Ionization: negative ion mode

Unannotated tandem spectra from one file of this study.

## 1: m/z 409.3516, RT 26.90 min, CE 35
153.011,3.0 311.199,2.5 325.216,7.1 335.271,35.0 336.274,6.6 340.892,5.4 340.946,6.1 341.230,5.0
342.005,0.7 351.255,5.2 353.283,25.6 354.286,5.1 371.295,1.3 380.227,7.3 391.119,3.4 391.271,6.9
394.326,1.0 409.350,100.0

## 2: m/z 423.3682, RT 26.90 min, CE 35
205.180,100.0 206.184,11.8 286.890,6.7 296.920,1.1 311.200,1.2 339.233,1.2 341.170,3.6 354.863,3.0
354.884,1.2

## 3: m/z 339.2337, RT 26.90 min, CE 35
182.987,86.7 183.004,82.6 183.014,78.5 183.047,100.0 184.059,72.1

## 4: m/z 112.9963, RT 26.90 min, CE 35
69.002,100.0 85.037,4.9

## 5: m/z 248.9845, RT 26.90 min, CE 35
79.965,1.6 112.996,100.0 113.999,1.7 152.992,19.4 154.988,23.4 180.990,16.1 181.065,3.3 182.010,3.3
184.019,12.2 205.179,5.4 234.005,1.1 235.133,1.5

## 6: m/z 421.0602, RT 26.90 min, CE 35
187.006,1.4 212.002,1.5 284.932,4.8 341.103,100.0 342.106,15.8 352.751,2.1 352.831,5.0 352.919,20.8
352.945,1.9 353.200,2.9 353.921,1.5

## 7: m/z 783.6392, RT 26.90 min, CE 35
279.232,1.5 281.248,1.0 374.905,0.8 447.299,1.2 510.881,2.4 578.868,2.1 646.854,3.5 694.553,0.8
712.562,3.0 714.846,1.1 715.508,1.1 716.519,1.1 783.637,100.0

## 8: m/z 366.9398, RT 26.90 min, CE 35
184.984,28.9 200.954,100.0 201.957,2.3 299.919,1.3

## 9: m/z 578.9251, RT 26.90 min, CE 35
223.024,3.5 238.956,7.3 241.037,1.2 281.277,3.4 297.068,3.5 306.950,30.4 316.980,4.0 369.154,2.8
374.944,16.6 417.283,2.0 442.937,100.0 443.941,3.9 451.312,7.7 452.967,5.4 465.328,5.4 479.346,1.4
510.930,52.7 511.934,2.7

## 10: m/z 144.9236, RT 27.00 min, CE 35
100.934,100.0 101.933,5.0

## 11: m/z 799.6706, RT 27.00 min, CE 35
449.314,2.5 458.861,0.6 526.848,1.6 594.838,0.9 662.749,0.9 662.826,1.7 710.546,1.4 728.595,4.1
730.821,0.7 755.549,2.2 799.668,100.0

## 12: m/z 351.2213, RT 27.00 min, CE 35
117.020,0.6 122.975,1.2 237.114,1.5 272.129,4.2 282.956,2.6 283.264,1.6 289.866,1.7 293.179,5.9
306.907,3.5 307.877,0.7 351.220,100.0

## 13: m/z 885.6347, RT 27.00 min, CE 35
283.295,43.1 284.298,5.0 297.069,7.5 303.265,18.2 304.268,1.4 419.299,57.5 420.302,7.7 437.311,4.3
439.270,6.7 581.366,100.0 582.370,19.1 599.378,21.2 600.381,3.5 601.337,18.3 602.340,2.9 749.588,1.8

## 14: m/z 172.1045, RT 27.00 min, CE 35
131.074,5.0 145.091,1.1 156.071,100.0 157.080,15.6

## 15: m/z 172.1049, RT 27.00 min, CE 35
156.033,82.0 156.974,100.0 158.036,1.2

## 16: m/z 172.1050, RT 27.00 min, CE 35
93.130,1.1 131.130,2.2 156.017,100.0 157.000,71.2 157.987,3.1

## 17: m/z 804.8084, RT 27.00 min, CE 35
328.904,11.6 396.891,58.9 397.894,2.2 464.878,22.3 532.865,95.4 533.869,5.9 600.795,5.6 600.852,62.1
601.857,4.6 668.771,19.3 668.840,100.0 669.759,2.3 669.844,11.1 736.756,17.8 736.830,28.6 737.593,2.4
744.552,14.8 745.557,3.3

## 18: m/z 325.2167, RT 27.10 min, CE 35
182.995,100.0 183.969,4.2 184.045,4.9 198.000,3.0

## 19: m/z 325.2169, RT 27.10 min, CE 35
182.955,100.0 183.987,24.1 197.007,3.1 197.994,2.9 256.953,6.2

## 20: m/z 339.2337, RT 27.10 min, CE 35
183.020,74.0 183.061,100.0 184.087,20.1

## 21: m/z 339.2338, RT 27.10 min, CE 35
183.079,100.0 184.044,22.3 196.999,9.2

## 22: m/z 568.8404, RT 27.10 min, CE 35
228.902,4.4 296.890,21.5 306.918,7.5 364.876,13.3 367.159,9.2 432.771,4.0 432.864,100.0 433.054,7.2
433.803,3.9 442.893,9.7 500.011,3.9 500.141,3.7 500.788,4.5 500.851,74.8 501.040,8.9 508.339,9.8
522.215,4.9 540.222,5.8

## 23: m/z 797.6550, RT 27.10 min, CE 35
447.299,0.8 449.314,1.9 662.825,0.5 708.570,1.2 726.580,4.9 797.653,100.0

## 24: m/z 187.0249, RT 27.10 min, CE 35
79.965,75.4 80.973,52.7 107.060,100.0 108.056,1.2 119.046,1.1 125.109,10.2 129.948,1.0 142.958,3.7
156.071,4.1 157.080,2.9

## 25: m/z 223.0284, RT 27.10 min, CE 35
74.989,19.3 79.956,8.6 96.958,25.6 136.988,6.3 143.047,39.0 144.051,1.4 149.007,4.4 150.053,1.3
163.003,12.2 163.999,2.2 177.037,2.4 199.847,2.8 206.992,100.0 207.004,54.4 207.991,10.2 208.005,1.8
212.873,7.6 212.885,1.5

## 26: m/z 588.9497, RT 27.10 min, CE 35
248.981,8.9 316.974,34.0 317.978,1.4 384.968,18.5 452.884,2.2 452.961,100.0 453.965,4.4 520.954,39.1
521.159,1.2 521.958,1.7 532.281,6.0

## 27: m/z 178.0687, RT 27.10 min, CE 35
134.036,100.0

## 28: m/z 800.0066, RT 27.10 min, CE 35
366.939,6.1 532.924,100.0 533.927,5.5 626.911,3.3

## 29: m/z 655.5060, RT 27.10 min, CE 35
187.117,2.9 229.132,7.5 243.149,6.4 247.144,12.3 255.260,23.8 261.161,9.6 369.013,4.1 399.241,5.8
403.237,8.8 417.254,75.4 418.258,11.7 485.395,92.3 486.399,18.8 499.412,100.0 500.416,21.0 527.446,8.7
586.869,3.0 637.492,4.6

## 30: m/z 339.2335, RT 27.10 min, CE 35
182.963,100.0 182.991,23.2 183.010,21.0

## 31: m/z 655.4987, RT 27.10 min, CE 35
187.110,3.6 229.125,8.5 243.141,6.0 247.137,14.2 255.252,26.1 261.154,8.9 369.006,3.9 399.234,10.3
403.230,11.2 417.246,78.1 418.250,11.7 485.388,100.0 486.391,20.4 499.405,97.7 500.408,22.6 513.422,4.0
527.439,9.7 637.484,4.5

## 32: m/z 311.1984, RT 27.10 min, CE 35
149.111,3.0 170.020,2.0 183.029,45.8 184.037,6.6 197.046,2.3 198.054,3.1 212.071,1.1 225.080,0.8
226.088,0.7 239.097,1.0 242.967,0.5 247.230,2.2 311.198,100.0

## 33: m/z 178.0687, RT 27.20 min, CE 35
134.105,100.0 135.104,1.5 135.131,1.2

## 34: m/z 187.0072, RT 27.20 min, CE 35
80.965,100.0 108.051,12.5 118.991,1.4 119.033,3.5 125.094,22.6 129.934,3.1 141.934,1.5 142.941,10.2
157.928,4.1 158.931,6.4 158.984,1.5 175.938,1.5

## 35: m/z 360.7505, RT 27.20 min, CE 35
157.028,7.7 187.026,14.1 206.835,1.3 224.998,5.9 225.022,9.0 259.710,1.7 272.732,1.5 292.811,2.0
292.903,10.5 292.971,1.8 293.009,40.9 293.208,100.0 314.815,1.4 326.746,1.3 342.904,6.7 360.750,52.7

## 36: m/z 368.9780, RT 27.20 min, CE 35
118.992,4.3 168.989,100.0 169.992,2.4 196.984,2.1 218.986,69.7 219.989,2.1

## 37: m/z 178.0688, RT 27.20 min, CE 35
134.085,100.0 134.089,34.8 135.018,5.3 135.067,1.3

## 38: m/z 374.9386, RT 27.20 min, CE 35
102.963,10.2 112.993,1.2 145.061,1.6 170.957,3.5 238.951,84.9 247.139,12.2 248.981,9.4 306.944,100.0
307.184,28.2 307.220,7.9 307.948,4.1 311.194,3.4 313.109,6.8 329.105,2.6 330.113,3.8 338.184,6.6

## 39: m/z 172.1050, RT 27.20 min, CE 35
131.038,1.1 156.020,100.0 156.992,37.4

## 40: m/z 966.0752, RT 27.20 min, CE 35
366.968,2.0 532.967,8.6 698.967,100.0 699.970,8.7 792.962,1.5

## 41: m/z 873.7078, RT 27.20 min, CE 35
396.891,1.7 464.878,2.0 532.864,1.5 553.278,1.5 600.852,6.2 601.855,1.3 668.841,3.7 669.460,1.5
670.775,1.2 736.830,4.9 804.747,1.1 805.432,3.7 812.669,9.8 813.684,100.0 814.689,29.6

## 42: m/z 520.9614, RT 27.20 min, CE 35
248.986,18.5 255.259,2.7 316.980,16.6 384.973,100.0 385.977,4.7 452.888,2.5 452.967,37.8 453.439,1.2
453.970,2.3

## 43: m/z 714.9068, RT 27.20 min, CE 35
200.953,2.8 250.975,6.9 266.945,7.2 279.232,2.5 306.918,2.4 316.945,1.6 366.939,8.0 374.905,2.1
382.934,26.9 416.960,13.4 432.931,8.1 442.893,11.1 482.927,10.0 510.880,8.5 548.919,100.0 549.923,4.6
578.867,23.4 646.855,8.0

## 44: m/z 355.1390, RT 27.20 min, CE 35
112.985,100.0 116.928,14.4 149.096,1.0 194.082,48.3 241.145,9.3 266.848,5.2 276.160,5.6 286.861,25.4
293.157,10.0 293.284,2.5 297.152,23.4 299.079,12.0 309.316,4.3 310.838,11.2 311.168,83.5 312.170,17.1
337.147,16.2 338.149,1.3

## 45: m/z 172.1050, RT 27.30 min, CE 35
130.996,1.2 131.108,1.2 155.982,100.0 156.975,68.8 157.969,1.0 158.020,1.1

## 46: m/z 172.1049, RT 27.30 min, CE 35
131.080,4.6 156.022,100.0 157.005,70.9 158.033,3.5

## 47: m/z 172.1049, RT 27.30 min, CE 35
131.011,1.2 131.149,1.3 155.961,100.0 156.992,69.1

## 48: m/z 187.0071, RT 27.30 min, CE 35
80.955,1.0 81.952,3.5 82.960,2.2 107.048,100.0 108.051,10.0 109.027,13.2 119.032,1.2 125.094,10.4
126.098,1.3 129.934,2.2 141.933,1.4 142.941,2.0 144.958,2.5 157.928,2.4

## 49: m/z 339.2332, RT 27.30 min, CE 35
182.940,100.0 183.029,83.8 183.997,19.9 184.072,16.0

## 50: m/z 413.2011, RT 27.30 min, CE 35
218.986,2.4 368.976,100.0 369.979,7.1 386.211,1.4 387.215,1.4

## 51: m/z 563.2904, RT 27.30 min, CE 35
211.028,6.2 299.080,7.1 358.861,6.8 426.759,7.0 426.849,26.5 426.921,35.8 427.137,27.9 436.877,7.5
437.160,12.9 477.179,19.7 494.745,19.9 494.837,39.5 494.912,10.9 495.027,10.4 495.780,7.4 495.838,10.7
516.887,7.2 563.288,100.0

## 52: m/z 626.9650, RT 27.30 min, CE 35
247.135,1.1 293.201,2.9 311.192,2.0 354.876,1.8 403.229,1.2 422.870,1.4 457.353,1.1 471.369,2.5
485.386,2.8 490.864,10.3 499.404,9.1 499.443,1.6 500.894,1.6 513.420,2.7 532.968,100.0 533.971,8.6
558.858,8.0 559.197,2.2

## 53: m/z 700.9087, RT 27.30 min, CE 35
202.951,3.7 366.939,4.3 367.944,4.0 368.936,53.6 369.940,2.5 496.836,1.9 532.924,5.1 533.927,14.0
534.922,100.0 535.924,4.5 564.824,7.5 632.708,1.2 632.721,1.7 632.807,7.2 672.737,2.1

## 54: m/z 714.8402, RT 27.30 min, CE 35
238.932,3.6 279.232,2.8 306.919,13.2 316.947,2.5 374.906,9.8 442.894,47.7 452.922,3.6 510.790,3.1
510.881,40.1 548.919,5.4 578.777,5.1 578.868,100.0 579.126,12.2 579.871,5.5 646.474,5.5 646.695,5.0
646.791,7.7 646.855,33.6

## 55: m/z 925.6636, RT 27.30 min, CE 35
654.793,5.2 720.789,5.4 788.778,2.7 797.653,45.7 798.658,15.5 856.660,2.5 857.520,81.2 857.671,82.0
858.522,43.8 858.674,30.6 864.681,100.0 865.685,54.9 866.641,8.8 876.555,11.1 877.553,45.0 878.560,16.7
879.570,35.9 880.570,8.6

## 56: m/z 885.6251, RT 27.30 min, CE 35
283.285,41.8 284.288,4.9 297.060,8.1 303.255,19.0 304.259,1.9 419.290,56.4 420.294,8.2 437.302,4.2
439.260,7.0 581.357,100.0 582.360,18.9 599.369,20.2 600.373,4.2 601.327,17.1 602.330,2.2 725.572,1.3
749.578,1.1 885.623,1.1

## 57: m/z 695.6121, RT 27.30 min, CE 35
227.223,1.5 255.257,7.9 422.875,3.5 443.343,6.3 457.360,100.0 458.363,12.9 471.376,16.7 472.379,1.5
485.393,31.6 486.397,7.7 490.868,3.0 492.867,4.6 558.864,28.6 560.860,7.7 568.892,2.3 600.968,1.8
626.856,17.7 628.853,4.8

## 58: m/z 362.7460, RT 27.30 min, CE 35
226.984,1.3 235.153,2.5 251.150,1.8 255.254,100.0 267.146,2.1 294.207,4.0 294.895,1.0 294.979,1.5
295.001,3.3 295.182,1.7 304.999,2.7 316.897,3.2 335.218,2.4 344.894,20.6 345.201,1.5 345.895,3.7
362.745,20.8

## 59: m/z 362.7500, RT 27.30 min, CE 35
226.988,2.0 255.258,100.0 294.211,2.5 294.983,2.0 295.006,2.3 316.901,1.9 319.011,1.5 335.223,1.5
344.898,15.8 345.899,2.3 362.749,9.4

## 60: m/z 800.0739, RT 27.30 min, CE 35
366.966,6.3 532.966,100.0 533.970,7.0 626.961,3.4

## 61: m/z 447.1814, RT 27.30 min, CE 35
310.867,2.9 311.194,14.4 312.197,2.5 353.186,13.1 354.189,2.0 378.860,5.3 378.949,2.0 379.187,100.0
380.190,16.1 384.249,3.4 403.114,1.8

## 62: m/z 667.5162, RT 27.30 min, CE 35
227.201,6.7 255.232,10.8 334.910,1.8 366.939,1.6 368.937,3.3 429.285,92.6 430.289,14.9 443.301,40.0
444.304,5.8 457.316,100.0 458.320,16.5 471.333,4.1 485.348,7.5 500.896,44.3 530.884,5.6 599.319,17.6
600.323,1.6 607.343,2.4

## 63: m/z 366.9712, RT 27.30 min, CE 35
184.998,28.2 200.970,100.0 201.974,2.4

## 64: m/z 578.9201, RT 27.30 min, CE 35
223.019,4.9 238.951,7.0 241.031,1.2 281.272,4.3 297.062,4.5 306.945,31.8 316.974,4.4 369.148,3.4
374.938,18.0 417.277,2.8 442.932,100.0 443.935,4.8 451.306,8.9 452.960,3.3 465.323,5.7 479.338,1.9
510.925,51.6 511.929,3.1

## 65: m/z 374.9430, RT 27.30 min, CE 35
102.967,9.5 112.997,1.4 170.961,3.8 238.955,89.3 247.143,7.5 248.984,7.6 306.896,1.2 306.948,100.0
307.188,50.8 307.224,6.7 307.953,2.7 308.192,3.0 338.187,2.2

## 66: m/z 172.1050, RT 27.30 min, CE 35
156.005,100.0 157.027,67.4 158.003,1.7

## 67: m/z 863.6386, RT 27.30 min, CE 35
241.028,3.5 281.269,18.0 282.272,2.7 283.284,50.4 284.288,7.1 297.060,8.9 417.273,9.0 418.277,2.2
419.289,59.3 420.293,10.4 437.301,4.1 579.340,20.6 580.344,5.9 581.356,100.0 582.360,23.4 597.352,2.3
599.368,17.3 600.372,3.5

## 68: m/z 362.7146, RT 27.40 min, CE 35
226.965,2.0 255.232,100.0 294.182,2.5 294.953,2.5 294.976,1.8 295.158,1.1 316.870,1.8 318.979,1.8
335.190,1.8 344.864,12.4 362.714,9.6

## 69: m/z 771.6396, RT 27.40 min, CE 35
279.232,1.4 281.248,2.1 283.264,0.9 449.314,1.9 635.157,0.9 636.823,0.6 682.554,0.7 700.565,3.9
771.638,100.0

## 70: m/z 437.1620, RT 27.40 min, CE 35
152.995,1.7 302.829,2.9 302.900,6.5 369.174,100.0 369.797,4.1 370.177,70.0 370.724,2.4 370.775,2.1
370.797,3.7 370.834,4.8 370.888,22.1 370.912,1.1 370.954,1.3 371.170,10.4 375.164,4.4 381.138,1.7
394.181,1.8 394.722,1.4

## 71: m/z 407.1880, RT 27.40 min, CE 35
339.140,100.0 340.111,20.7

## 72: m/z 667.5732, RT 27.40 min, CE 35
227.218,8.6 241.235,6.4 255.252,8.9 334.937,8.2 366.969,8.3 368.967,9.6 396.923,8.0 429.321,100.0
430.324,16.7 443.338,52.0 444.342,8.6 457.355,93.4 458.358,18.7 500.938,76.7 530.930,6.4 532.280,8.7
599.371,15.9 600.275,7.1

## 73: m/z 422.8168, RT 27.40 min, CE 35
187.006,2.3 205.159,11.3 212.001,1.9 246.991,2.9 286.860,5.2 286.969,1.8 293.178,2.3 310.838,4.1
334.836,5.7 353.920,1.5 354.828,100.0 354.920,8.9 354.956,1.0 355.126,2.4 355.828,12.9 378.825,8.9

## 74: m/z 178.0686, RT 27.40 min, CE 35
134.057,100.0
